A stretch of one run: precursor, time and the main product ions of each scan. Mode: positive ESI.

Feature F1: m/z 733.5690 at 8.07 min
129.0532|2
169.0287|3
199.1238|3
390.2815|2
421.3014|2
556.4665|3
701.5458|2
702.5463|3
716.6049|2
733.5705|100

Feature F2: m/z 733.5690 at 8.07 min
155.1049|10
389.2772|21
390.2833|7
391.2816|8
421.3036|100
422.3046|14
423.3080|7
701.5416|18
702.5406|7
733.5685|90

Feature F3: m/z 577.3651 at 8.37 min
81.0695|10
89.0592|10
149.0973|6
169.0988|6
185.1357|8
193.1541|6
219.1356|10
485.2993|6
517.3406|6
577.3654|100

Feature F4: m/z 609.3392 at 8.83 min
71.0486|1
89.0597|2
128.0599|1
133.0842|2
177.1243|2
240.2309|1
300.3007|1
355.1851|1
429.2768|1
609.3390|100

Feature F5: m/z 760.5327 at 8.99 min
60.0560|2
66.0073|2
99.0800|2
133.0842|2
184.0728|2
199.1107|2
211.1326|2
278.1136|2
453.3141|1
760.5325|100

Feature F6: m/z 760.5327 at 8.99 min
69.0686|4
71.0844|4
89.0599|10
96.0191|5
184.0715|7
297.2732|4
316.1329|5
334.2719|6
335.2687|6
760.5327|100

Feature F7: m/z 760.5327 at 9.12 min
68.9947|24
84.0180|37
113.0197|99
185.0451|89
185.0737|39
334.2704|38
348.2869|100
349.2903|34
418.3285|30
760.5264|91

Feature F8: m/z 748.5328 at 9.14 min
748.5311|100
748.6538|8

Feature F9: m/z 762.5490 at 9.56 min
219.1315|1
388.2766|1
762.5480|100

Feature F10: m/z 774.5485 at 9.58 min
71.0493|2
71.0853|2
229.1927|1
240.0978|1
293.0937|2
560.4316|1
651.4648|1
711.4893|2
735.0753|1
774.5482|100

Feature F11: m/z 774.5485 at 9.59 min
87.0380|3
138.0521|2
160.1085|2
231.0956|4
303.2326|2
348.2889|9
350.2896|2
492.2993|4
693.3906|3
774.5496|100

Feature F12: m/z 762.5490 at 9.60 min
96.0512|1
762.5485|100

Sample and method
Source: Tunicata
Mass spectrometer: 6545 Q-TOF LC/MS
Preparation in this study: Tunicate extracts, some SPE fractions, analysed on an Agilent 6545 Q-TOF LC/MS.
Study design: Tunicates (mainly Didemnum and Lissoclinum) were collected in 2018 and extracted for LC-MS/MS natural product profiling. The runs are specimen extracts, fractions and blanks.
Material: tunicate
Method: Agilent 6545 Q-TOF LC/MS
Dataset: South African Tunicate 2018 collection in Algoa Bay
